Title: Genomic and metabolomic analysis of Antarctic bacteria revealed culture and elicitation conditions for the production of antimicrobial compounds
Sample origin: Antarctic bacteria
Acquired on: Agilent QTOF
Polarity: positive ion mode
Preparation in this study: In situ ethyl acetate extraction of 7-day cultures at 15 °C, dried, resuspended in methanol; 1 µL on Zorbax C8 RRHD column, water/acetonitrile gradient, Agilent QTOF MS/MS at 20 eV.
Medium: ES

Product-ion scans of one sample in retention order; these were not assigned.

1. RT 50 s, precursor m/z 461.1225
Mz: [88.0737,161.0274,188.8589,77.0367,185.8918,55.0194,131.0515,123.0563,112.0802,161.0717,57.0722,83.0101,143.0831,81.0695,148.9720,58.0375,191.0997,111.0795,84.9589,186.0481]
abundance: [1.000,0.496,0.436,0.368,0.347,0.325,0.315,0.302,0.292,0.267,0.245,0.228,0.224,0.173,0.149,0.144,0.127,0.110,0.051,0.041]

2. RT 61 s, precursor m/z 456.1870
Mz: [174.0772,136.0608,119.0355,175.0800,56.0495,105.0670,147.0640,91.0551,109.0489,121.0538,94.0413,128.0641,107.0508,120.0394,192.0907]
abundance: [1.000,0.173,0.103,0.089,0.043,0.041,0.036,0.033,0.031,0.031,0.028,0.027,0.021,0.021,0.021]

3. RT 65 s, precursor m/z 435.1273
Mz: [55.0479,123.0670,148.0584,159.0594,119.0676,96.0327,130.0623,176.0895,161.0634,133.0454,131.0538,120.0718,107.0732,195.0418,83.0413,163.1172,158.0412,67.0489,232.0639,125.0634,154.0509,82.0553,162.0732,58.0561,164.0870,146.0536,96.0692,70.9515]
abundance: [1.000,0.436,0.411,0.285,0.280,0.237,0.231,0.218,0.218,0.201,0.195,0.181,0.181,0.176,0.170,0.162,0.155,0.135,0.134,0.134,0.130,0.116,0.114,0.114,0.109,0.107,0.105,0.104]

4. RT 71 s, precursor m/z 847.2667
Mz: [229.0324,417.0692,253.0304,159.0345,271.0376,255.0463,400.0447,418.0681,187.0229,281.0233,230.0315,231.0346,106.9966,254.0298,389.0771,185.0116,238.0445,399.0572,170.0210,227.0460,272.0358,282.0208,160.0429,169.0206,401.0377,437.0938,237.0334,257.0243]
abundance: [1.000,0.914,0.793,0.782,0.715,0.290,0.245,0.204,0.183,0.176,0.170,0.167,0.131,0.130,0.119,0.116,0.115,0.100,0.086,0.085,0.078,0.078,0.072,0.071,0.068,0.063,0.054,0.054]

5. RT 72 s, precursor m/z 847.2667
Mz: [271.0369,159.0337,229.0322,417.0678,253.0264,418.0673,281.0154,255.0440,400.0474,238.0442,254.0326,185.0089,435.0700,230.0334,389.0706,187.0236,272.0408,225.0374,160.0331,401.0504,169.0135,436.0815,256.0434,274.0392,187.0844,254.0114,282.0232,382.0345]
abundance: [1.000,0.875,0.710,0.671,0.443,0.291,0.284,0.232,0.203,0.187,0.176,0.140,0.118,0.110,0.097,0.086,0.077,0.072,0.067,0.065,0.054,0.053,0.052,0.050,0.043,0.038,0.036,0.034]

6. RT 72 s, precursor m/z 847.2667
Mz: [271.0356,229.0324,159.0342,417.0659,253.0267,255.0417,418.0706,254.0295,272.0378,230.0335,400.0370,185.0087,169.0200,435.0715,419.0791,372.0498,238.0399,389.0747,187.0260,227.0504,399.0605,391.0812,373.0867,211.0240,331.0412,330.0749,281.0154,237.0358]
abundance: [1.000,0.897,0.792,0.680,0.593,0.300,0.235,0.232,0.223,0.218,0.181,0.172,0.152,0.135,0.102,0.098,0.091,0.075,0.068,0.067,0.058,0.054,0.053,0.051,0.050,0.050,0.048,0.044]

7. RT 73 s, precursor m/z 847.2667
Mz: [271.0383,159.0354,229.0294,253.0287,417.0682,389.0768,400.0446,372.0504,238.0460,230.0333,237.0311,436.0818,255.0391,272.0370,390.0846,185.0101,418.0663,160.0378,254.0325,435.0791,227.0504,281.0199,401.0419,256.0385,331.0411,211.0267,399.0600,329.0655]
abundance: [1.000,0.495,0.468,0.452,0.393,0.172,0.151,0.099,0.098,0.098,0.091,0.087,0.084,0.080,0.078,0.073,0.070,0.062,0.056,0.053,0.052,0.052,0.050,0.046,0.046,0.045,0.044,0.040]

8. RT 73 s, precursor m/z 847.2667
Mz: [271.0378,253.0280,229.0307,417.0720,159.0352,272.0391,255.0403,418.0674,435.0711,389.0770,238.0410,281.0197,185.0133,169.0167,390.0775,400.0478,419.0706,211.0208,331.0471,230.0331,436.0767,372.0479,254.0346,399.0620,373.0458,315.0536,382.0358,209.0438]
abundance: [1.000,0.965,0.871,0.788,0.632,0.427,0.413,0.324,0.274,0.261,0.174,0.165,0.162,0.138,0.133,0.132,0.126,0.119,0.111,0.110,0.105,0.086,0.085,0.078,0.074,0.072,0.070,0.068]

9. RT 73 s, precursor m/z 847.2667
Mz: [271.0395,159.0371,229.0336,417.0724,253.0299,389.0785,400.0421,254.0340,272.0432,418.0808,106.9990,435.0845,185.0150,230.0368,255.0447,281.0242,238.0423,226.0428,211.0222,160.0351,372.0551,436.0792,401.0486,399.0655,227.0561,225.0455,390.0812,282.0113]
abundance: [1.000,0.921,0.895,0.678,0.622,0.378,0.208,0.185,0.165,0.152,0.147,0.147,0.145,0.129,0.117,0.104,0.085,0.084,0.076,0.073,0.072,0.069,0.068,0.067,0.062,0.058,0.058,0.058]

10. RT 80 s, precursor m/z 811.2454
Mz: [271.0673,229.0573,253.0578,159.0502,211.0500,169.0369,230.0601,272.0705,235.0458,254.0583,329.1011,254.0305,220.0512,255.0703,402.0719,399.1106,232.0639,253.1011,185.0294,400.0929,418.1010,237.0624]
abundance: [1.000,0.963,0.573,0.263,0.242,0.225,0.202,0.192,0.133,0.121,0.040,0.038,0.034,0.031,0.028,0.027,0.026,0.025,0.024,0.024,0.021,0.020]

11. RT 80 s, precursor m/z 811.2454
Mz: [271.0433,229.0366,253.0351,230.0377,211.0258,159.0358,272.0438,169.0212,160.0374,235.0225,160.0234,231.0459,254.0400,377.0566,212.0354,231.0161,391.0545,349.0535,402.0189,237.0512,271.7136,170.0250,350.0664,148.0572,421.1374,107.0004,195.0391,356.0855]
abundance: [1.000,0.892,0.618,0.262,0.155,0.113,0.105,0.104,0.065,0.063,0.056,0.052,0.049,0.044,0.044,0.041,0.041,0.039,0.037,0.033,0.032,0.031,0.028,0.026,0.026,0.022,0.022,0.022]

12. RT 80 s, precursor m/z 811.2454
Mz: [229.0317,271.0378,253.0299,211.0237,159.0336,272.0420,230.0338,169.0150,399.0564,400.0500,189.0394,201.0210,141.9961,254.0369,371.0570,417.0749,185.0063]
abundance: [1.000,0.979,0.423,0.264,0.257,0.133,0.120,0.104,0.060,0.057,0.041,0.038,0.036,0.036,0.029,0.027,0.022]

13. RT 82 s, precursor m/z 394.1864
Mz: [145.0213,92.0382,65.0314,174.0720,120.0304,147.0409,130.0499,91.0440,129.0553,90.0214,161.0550,103.0434,89.0261,94.0545,145.0445,107.0347,144.0292,133.0480,53.0314,173.0640,133.0836,184.0475,93.0403,79.0435,118.0576,106.0539,134.0791,146.0827]
abundance: [1.000,0.913,0.671,0.648,0.602,0.596,0.540,0.518,0.434,0.425,0.416,0.403,0.356,0.342,0.315,0.286,0.284,0.283,0.256,0.251,0.246,0.241,0.238,0.235,0.224,0.221,0.220,0.217]

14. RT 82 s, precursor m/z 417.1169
Mz: [105.0548,129.0543,55.0463,124.0583,96.9526,117.0569,132.0672,127.0358,173.0378,93.0475,122.0810,79.0427,136.0569,199.0508,144.0399,266.0559,153.0503,147.9698,174.0716,162.0693,145.0483,230.0687,161.0628,94.0534,148.0623,83.0765,134.0829,77.0326]
abundance: [1.000,0.537,0.497,0.441,0.404,0.391,0.367,0.349,0.346,0.326,0.296,0.286,0.285,0.280,0.276,0.271,0.252,0.252,0.222,0.200,0.198,0.194,0.192,0.191,0.172,0.156,0.146,0.130]

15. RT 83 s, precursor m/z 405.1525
Mz: [91.0430,95.0378,79.0457,69.0262,80.0476,81.0594,109.0509,119.0726,130.0616,106.0638,121.0495,150.0730,128.0442,93.0564,145.0408,159.0583,97.0545,142.0656,343.1855,161.0408,71.0038,135.0265,167.0508,107.0730,108.0449,155.0464,159.0893,134.0569]
abundance: [1.000,0.875,0.542,0.509,0.430,0.368,0.362,0.318,0.279,0.275,0.254,0.253,0.250,0.225,0.222,0.206,0.201,0.198,0.187,0.185,0.184,0.178,0.170,0.166,0.154,0.149,0.147,0.143]

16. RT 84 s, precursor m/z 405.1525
Mz: [129.0512,67.0481,161.0409,97.0170,96.0679,107.0362,128.0434,87.0338,92.0492,55.0489,107.0739,77.0299,175.0491,79.0484,136.0674,184.0549,123.0737,148.0229,69.0249,133.0518,120.0620,278.0249,222.9826,106.0639,91.0452,158.0564,277.2141,207.1315]
abundance: [1.000,0.664,0.575,0.547,0.533,0.514,0.468,0.456,0.456,0.433,0.408,0.407,0.400,0.377,0.358,0.340,0.335,0.331,0.320,0.279,0.273,0.260,0.259,0.256,0.246,0.222,0.213,0.205]

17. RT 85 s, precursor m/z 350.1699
Mz: [81.0236,55.0117,72.0724,137.0059,56.0434,55.0485,53.0324,109.0148,106.9994,56.0069,98.0482,98.0853,92.0354,51.0171,58.0572,84.0686,57.0559,145.0143,106.0164,130.0493,147.0275,72.0386,183.0146,82.0261,148.0276,119.0530,97.0541,109.0676]
abundance: [1.000,0.784,0.520,0.518,0.461,0.458,0.442,0.427,0.416,0.189,0.136,0.131,0.109,0.098,0.094,0.093,0.091,0.084,0.080,0.074,0.071,0.057,0.057,0.052,0.049,0.048,0.047,0.045]

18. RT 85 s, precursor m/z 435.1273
Mz: [88.0111,111.0667,72.9281,168.0572,105.0573,96.0407,262.0648,234.1070,154.0556,173.0684,55.0491,127.0034,292.0622,91.0402,56.9574,109.0502,136.0552,158.0743,214.0287,77.0319,132.0742,152.0255,134.9763,279.0565,99.9333,218.7946,156.0585,106.0623]
abundance: [1.000,0.362,0.324,0.294,0.279,0.256,0.256,0.252,0.243,0.233,0.222,0.214,0.213,0.195,0.187,0.176,0.174,0.172,0.160,0.159,0.151,0.145,0.126,0.125,0.124,0.113,0.112,0.111]

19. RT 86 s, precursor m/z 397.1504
Mz: [147.0383,120.0293,130.0142,92.0396,148.0430,102.0217,65.0311,132.0298,173.0515,77.0290,187.0630,55.0128,119.0477,190.0500,129.0288,128.0347,148.0206,109.0548,82.9891,72.0739,89.0265,118.0497,51.0174,117.0424,170.0486,104.0336,105.0199,130.0498]
abundance: [1.000,0.443,0.261,0.253,0.244,0.231,0.229,0.226,0.213,0.206,0.168,0.148,0.125,0.121,0.094,0.088,0.086,0.066,0.060,0.060,0.060,0.058,0.058,0.058,0.054,0.053,0.052,0.051]

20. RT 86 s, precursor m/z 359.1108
Mz: [102.0210,90.0225,92.0376,140.0306,130.0139,77.0281,130.0462,89.0275,92.0134,82.0178,116.0351,104.0347,147.0376,66.0351,65.0310,155.0558,177.0210,184.0408,257.0615,146.0042,55.0106,115.0215,131.0512,51.0158,67.0086,159.0446,132.0273,270.0554]
abundance: [1.000,0.738,0.725,0.463,0.436,0.402,0.375,0.362,0.350,0.334,0.330,0.328,0.304,0.268,0.253,0.236,0.236,0.208,0.198,0.192,0.188,0.185,0.180,0.171,0.171,0.147,0.143,0.143]

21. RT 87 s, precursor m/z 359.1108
Mz: [185.0493,77.0301,90.0216,78.0315,103.0382,54.0287,72.0340,158.0404,67.0101,130.0146,118.0353,76.0074,117.0437,105.0561,92.0426,146.0070,106.0400,55.0111,132.0284,128.0466,89.0309,72.0696,65.0318,116.0352,81.0565,129.0304,74.0088,140.0374]
abundance: [1.000,0.796,0.682,0.618,0.587,0.538,0.502,0.494,0.430,0.422,0.385,0.381,0.368,0.358,0.349,0.328,0.324,0.315,0.315,0.311,0.310,0.298,0.284,0.281,0.255,0.245,0.244,0.244]

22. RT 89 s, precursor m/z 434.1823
Mz: [206.0705,81.0441,261.0752,108.0553,233.0798,128.0502,179.0611,106.0393,207.0790,233.0569,107.0472,207.0547,171.0570,155.0596,232.0726,143.0580,180.0762,218.0674,130.0808,154.0504,88.0208,234.0613,167.0678,153.0419,209.0732,127.0414,69.0684,82.0508]
abundance: [1.000,0.873,0.758,0.731,0.644,0.563,0.521,0.348,0.301,0.262,0.257,0.251,0.235,0.188,0.178,0.175,0.175,0.173,0.171,0.161,0.156,0.155,0.155,0.153,0.150,0.138,0.134,0.131]

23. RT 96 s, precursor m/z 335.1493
Mz: [77.0294,79.0440,115.0423,91.0442,130.0602,105.0571,65.0313,69.0253,129.0540,103.0414,80.0471,141.0538,132.0741,128.0472,119.0326,53.0315,131.0743,117.0577,55.0131,70.0637,78.0338,71.0424,95.0363,51.0183,54.0390,107.0387,127.0395,151.0550]
abundance: [1.000,0.479,0.441,0.429,0.370,0.335,0.319,0.316,0.302,0.282,0.268,0.252,0.222,0.219,0.217,0.207,0.187,0.182,0.176,0.167,0.162,0.158,0.157,0.145,0.138,0.136,0.134,0.129]

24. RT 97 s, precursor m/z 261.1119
Mz: [91.0436,128.0463,115.0388,53.0316,65.0304,102.0351,106.0597,103.0410,116.0453,51.0183,127.0412,129.0532,92.0452,153.0520,89.0275,152.0430,133.0343,133.0648,117.0525,83.0003,185.0356,78.0368,77.0288,66.0359,130.0610,105.0572,142.0604,126.0235]
abundance: [1.000,0.398,0.344,0.234,0.217,0.209,0.171,0.138,0.132,0.126,0.105,0.103,0.101,0.096,0.096,0.089,0.087,0.083,0.069,0.068,0.065,0.065,0.062,0.061,0.061,0.055,0.055,0.055]

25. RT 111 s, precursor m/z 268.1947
Mz: [167.0531,168.0609,118.0520,77.0300,91.0435,166.0450,65.0313,66.0391,80.0428,169.0641,139.0387,117.0446,93.0478,128.0472,51.0161,92.0388,140.0415,107.0482,127.0394,129.0534,106.0537,182.0759,183.0722,115.0405,78.0370,116.0441,154.0482,78.0228]
abundance: [1.000,0.821,0.575,0.542,0.441,0.410,0.346,0.289,0.251,0.250,0.233,0.210,0.192,0.189,0.168,0.158,0.141,0.134,0.128,0.120,0.120,0.115,0.114,0.100,0.091,0.089,0.081,0.080]

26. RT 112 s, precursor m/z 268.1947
Mz: [167.0544,168.0592,77.0295,118.0498,80.0400,91.0424,117.0431,107.0483,169.0626,129.0542,66.0380,166.0448,92.0394,51.0163,65.0309,128.0431,140.0363,119.0534,154.0491,115.0392,180.0574,130.0557,141.0508,182.0755,156.0599,139.0375,183.0667,106.0524]
abundance: [1.000,0.760,0.528,0.493,0.396,0.346,0.333,0.267,0.209,0.183,0.173,0.167,0.142,0.124,0.116,0.114,0.113,0.113,0.111,0.109,0.098,0.088,0.080,0.080,0.075,0.073,0.073,0.071]

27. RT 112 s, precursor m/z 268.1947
Mz: [167.0533,118.0523,168.0600,77.0292,91.0432,66.0387,117.0429,140.0349,169.0668,92.0448,139.0381,80.0414,65.0311,115.0381,183.0657,166.0477,107.0496,181.0565,53.0299,129.0492,128.0431,108.0498,106.0510,51.0182,89.0275,93.0462,154.0486,103.0242]
abundance: [1.000,0.562,0.518,0.507,0.439,0.253,0.208,0.200,0.187,0.185,0.141,0.129,0.126,0.123,0.119,0.117,0.104,0.087,0.074,0.068,0.065,0.064,0.063,0.056,0.055,0.055,0.052,0.052]

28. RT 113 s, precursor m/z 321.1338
Mz: [91.0435,115.0400,77.0301,128.0471,65.0306,79.0424,129.0560,145.0455,53.0313,105.0586,117.0581,131.0320,127.0379,121.0482,55.0466,57.0269,71.0414,116.0454,147.0663,107.0375,93.0575,93.0255,106.0299,119.0706,158.0488,130.0535,55.0107,82.0340]
abundance: [1.000,0.683,0.513,0.260,0.252,0.210,0.179,0.171,0.165,0.157,0.149,0.135,0.134,0.118,0.103,0.098,0.096,0.095,0.089,0.081,0.080,0.079,0.077,0.074,0.071,0.069,0.068,0.067]

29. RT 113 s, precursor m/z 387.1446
Mz: [79.0452,105.0579,77.0306,103.0422,106.0616,91.0452,55.0103,53.0311,170.0515,51.0174,102.0321,159.0638,119.0700,78.0331,187.0528,92.0485,133.0473,115.0421,97.0513,107.0363,135.0670,65.0284,181.0374,69.0620,80.0486,93.0593,93.0230,121.0479]
abundance: [1.000,0.964,0.744,0.275,0.240,0.234,0.112,0.094,0.077,0.070,0.065,0.065,0.063,0.061,0.060,0.059,0.053,0.051,0.049,0.049,0.048,0.046,0.045,0.044,0.044,0.043,0.041,0.039]

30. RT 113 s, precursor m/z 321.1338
Mz: [77.0289,91.0437,79.0434,115.0409,105.0563,128.0455,131.0334,129.0528,57.0265,69.0248,127.0396,95.0361,66.0367,116.0484,53.0331,51.0161,55.0482,132.0359,121.0508,151.0339,117.0165,133.0459,157.0452,65.0315,78.0344,147.0254,123.0323,81.0590]
abundance: [1.000,0.793,0.471,0.459,0.325,0.292,0.271,0.234,0.222,0.218,0.216,0.170,0.156,0.152,0.142,0.141,0.133,0.133,0.131,0.123,0.114,0.108,0.107,0.106,0.103,0.099,0.098,0.095]

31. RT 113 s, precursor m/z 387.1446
Mz: [105.0587,91.0441,79.0460,77.0294,103.0427,93.0579,119.0698,71.0409,107.0403,145.0475,154.0553,106.0616,69.0241,150.0407,115.0448,159.0560,68.0484,107.0767,55.0123,157.0454,137.0454,162.0498,141.0535,155.0739,92.0476,78.0317,57.0271,147.1014]
abundance: [1.000,0.506,0.431,0.354,0.255,0.179,0.160,0.155,0.114,0.114,0.096,0.096,0.089,0.083,0.081,0.080,0.080,0.076,0.074,0.069,0.068,0.064,0.062,0.061,0.059,0.056,0.055,0.053]

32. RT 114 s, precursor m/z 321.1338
Mz: [91.0437,77.0297,128.0466,129.0565,53.0325,115.0419,105.0565,65.0309,79.0462,131.0357,90.0305,71.0423,127.0400,140.0458,141.0548,92.0475,133.0650,145.0458,117.0550,55.0489,107.0356,94.0284,69.0256,83.0401,147.0304,116.0454,139.0395,51.0167]
abundance: [1.000,0.682,0.550,0.491,0.480,0.456,0.448,0.437,0.339,0.211,0.208,0.202,0.188,0.188,0.158,0.156,0.151,0.148,0.141,0.137,0.119,0.118,0.112,0.103,0.099,0.098,0.088,0.086]

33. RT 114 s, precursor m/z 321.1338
Mz: [91.0430,77.0309,129.0507,79.0454,128.0465,127.0373,65.0306,115.0412,131.0353,105.0576,119.0696,78.0322,93.0619,50.0087,116.0482,109.0142,147.0251,121.0474,108.0748,137.0434,81.0576,109.0487,55.0130,175.0538,67.0459,142.0544,103.0408,53.0338]
abundance: [1.000,0.672,0.492,0.478,0.383,0.310,0.293,0.286,0.215,0.129,0.122,0.116,0.114,0.110,0.104,0.097,0.095,0.092,0.089,0.088,0.076,0.075,0.070,0.067,0.066,0.066,0.065,0.058]

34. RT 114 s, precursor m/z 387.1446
Mz: [105.0578,77.0301,103.0426,79.0452,131.0701,91.0438,115.0436,78.0308,106.0622,108.0443,104.0506,51.0164,133.0523,132.0730,129.0547,67.0461,117.0579,80.0465,159.0603,162.0477,325.1406,93.0600,109.0404,116.0450,121.0532,125.0432,131.0332,107.0380]
abundance: [1.000,0.797,0.369,0.355,0.183,0.144,0.118,0.110,0.110,0.063,0.061,0.061,0.058,0.057,0.053,0.051,0.048,0.046,0.045,0.044,0.043,0.040,0.035,0.033,0.033,0.030,0.028,0.027]

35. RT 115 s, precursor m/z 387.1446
Mz: [105.0579,79.0450,77.0286,91.0446,103.0426,107.0370,212.8793,106.0604,78.0359,104.0488,115.0408,135.0703,150.0467,127.0352,147.0232,137.0408,80.0481,120.0785,53.0316,70.0280,69.0254,190.0348,79.0051,148.0381,119.0699,149.0405,118.0564,117.0506]
abundance: [1.000,0.585,0.535,0.196,0.160,0.141,0.088,0.076,0.067,0.066,0.053,0.050,0.049,0.048,0.046,0.039,0.036,0.034,0.032,0.028,0.027,0.026,0.026,0.024,0.024,0.024,0.023,0.021]

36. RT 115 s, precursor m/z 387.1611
Mz: [105.0579,77.0293,79.0452,103.0414,106.0614,91.0428,51.0175,65.0309,53.0323,129.0530,71.0410,80.0454,69.0265,104.0438,89.0252,144.0342]
abundance: [1.000,0.552,0.448,0.164,0.108,0.083,0.046,0.038,0.034,0.034,0.026,0.025,0.022,0.022,0.021,0.021]

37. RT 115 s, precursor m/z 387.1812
Mz: [105.0578,77.0301,79.0451,103.0422,91.0438,106.0607,51.0167,80.0477,65.0310]
abundance: [1.000,0.425,0.311,0.198,0.103,0.089,0.056,0.024,0.023]

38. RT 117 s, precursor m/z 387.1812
Mz: [105.0578,79.0451,77.0299,103.0413,91.0430,106.0599,93.0590,78.0331,51.0161,69.0257,55.0467]
abundance: [1.000,0.544,0.540,0.213,0.109,0.089,0.054,0.044,0.043,0.028,0.020]

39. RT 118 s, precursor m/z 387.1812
Mz: [105.0582,79.0452,77.0300,103.0430,91.0443,53.0320,106.0617,78.0327,104.0439,65.0313]
abundance: [1.000,0.468,0.458,0.194,0.113,0.067,0.065,0.052,0.050,0.024]

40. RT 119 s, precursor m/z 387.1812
Mz: [105.0586,77.0300,79.0451,103.0418,104.0466,106.0603,78.0356,91.0444,65.0304,51.0157]
abundance: [1.000,0.500,0.383,0.145,0.052,0.046,0.041,0.035,0.028,0.028]

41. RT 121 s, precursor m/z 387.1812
Mz: [105.0585,79.0455,77.0305,103.0430,106.0610,80.0486,78.0332,91.0427,66.0331]
abundance: [1.000,0.459,0.440,0.182,0.076,0.064,0.062,0.049,0.027]

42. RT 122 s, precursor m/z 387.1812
Mz: [105.0579,79.0457,77.0301,103.0421,91.0447,106.0606,78.0325,65.0315,51.0174,80.0473,119.0323]
abundance: [1.000,0.771,0.493,0.260,0.097,0.064,0.048,0.037,0.034,0.022,0.020]

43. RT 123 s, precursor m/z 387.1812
Mz: [105.0576,77.0302,79.0450,103.0434,91.0445,106.0634,51.0168,80.0474]
abundance: [1.000,0.460,0.408,0.240,0.077,0.067,0.046,0.032]

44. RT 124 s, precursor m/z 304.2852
Mz: [56.0432,57.0644,55.0479,88.0673,70.0575,58.0603,54.0281,74.0507,118.0700,60.0366,72.0343,206.0637,107.0413,79.0456]
abundance: [1.000,0.519,0.371,0.219,0.203,0.196,0.179,0.177,0.164,0.121,0.060,0.047,0.046,0.039]

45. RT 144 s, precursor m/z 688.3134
Mz: [105.0253,184.0007,162.0236,93.0296,190.0051,121.0139,170.0244,71.0198,158.0291,144.0196,181.0099,160.0092,214.0371,198.0105,134.0402,54.9941,91.0153,132.0230,174.0204,172.0104,55.0316,199.0146,161.0145,131.0296,130.0150,173.0165,146.0359,83.0159]
abundance: [1.000,0.861,0.835,0.811,0.763,0.704,0.566,0.482,0.460,0.428,0.404,0.396,0.382,0.380,0.378,0.364,0.308,0.304,0.296,0.295,0.285,0.282,0.281,0.273,0.273,0.268,0.267,0.257]

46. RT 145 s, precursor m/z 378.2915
Mz: [167.0042,184.0238,55.0319,107.0169,168.0114,93.0199,108.0227,195.0130,92.0111,169.0182,183.0193,119.0106,165.9960,185.0281,77.0069,80.0165,138.9946,65.0117,211.0256,82.0288,117.0084,192.9910,212.0206,110.0530,81.0235,135.0226,156.0148,91.0175]
abundance: [1.000,0.522,0.406,0.341,0.291,0.235,0.141,0.128,0.121,0.117,0.106,0.104,0.088,0.067,0.063,0.057,0.054,0.053,0.046,0.045,0.042,0.040,0.037,0.036,0.033,0.030,0.030,0.028]

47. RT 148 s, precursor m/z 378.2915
Mz: [167.0726,184.0993,55.0542,107.0604,168.0797,93.0575,169.0827,92.0512,119.0611,166.0621,94.0619,185.0999,108.0663,67.0536,183.0879,139.0539,182.0829,186.1131,117.0445,135.0773,81.0601,157.0923,66.0468,118.0513,83.0857,130.0660,144.0642,211.1139]
abundance: [1.000,0.596,0.392,0.390,0.334,0.229,0.178,0.162,0.156,0.118,0.115,0.095,0.088,0.082,0.077,0.072,0.072,0.070,0.066,0.065,0.060,0.056,0.052,0.050,0.049,0.045,0.040,0.040]

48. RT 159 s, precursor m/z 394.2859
Mz: [93.0474,107.0484,184.0787,183.0719,55.0481,120.0670,182.0616,134.0334,169.0658,166.0462,185.0833,168.0617,118.0459,108.0562,119.0617,94.0509,133.0262,135.0378,81.0475,92.0385,167.0496,80.0415,181.0532,129.0533,57.0634,135.0748,83.0751,156.0640]
abundance: [1.000,0.920,0.794,0.746,0.450,0.312,0.242,0.234,0.203,0.200,0.192,0.182,0.155,0.138,0.136,0.132,0.132,0.125,0.123,0.113,0.099,0.098,0.089,0.089,0.080,0.076,0.068,0.061]

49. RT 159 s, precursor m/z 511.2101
Mz: [57.0653,105.0553,111.0676,67.0451,183.0700,196.0836,176.0641,59.0689,70.0577,174.1134,212.9586,264.1513,123.0676,58.0579,131.0575,251.0579,198.0960,81.0476,322.1158,173.0704,249.0679,60.0371,312.0864,144.0615,194.0518,172.0437,69.0627,145.0657]
abundance: [1.000,0.743,0.500,0.493,0.403,0.382,0.381,0.328,0.259,0.259,0.255,0.251,0.244,0.243,0.229,0.229,0.219,0.188,0.187,0.177,0.164,0.162,0.156,0.151,0.128,0.111,0.078,0.074]

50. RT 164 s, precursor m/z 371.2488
Mz: [339.1868,340.1897,157.0876,184.1118,182.0974,325.1693,158.0926,341.1923,326.1713,185.1123,323.1541,181.0865,198.1252,324.1530]
abundance: [1.000,0.415,0.199,0.122,0.087,0.065,0.047,0.040,0.034,0.032,0.027,0.025,0.024,0.021]

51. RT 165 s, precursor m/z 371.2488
Mz: [339.1867,340.1911,184.1124,157.0892,158.0957,182.0966,325.1667,326.1770,185.1139,341.1872]
abundance: [1.000,0.236,0.130,0.124,0.073,0.071,0.041,0.038,0.025,0.022]
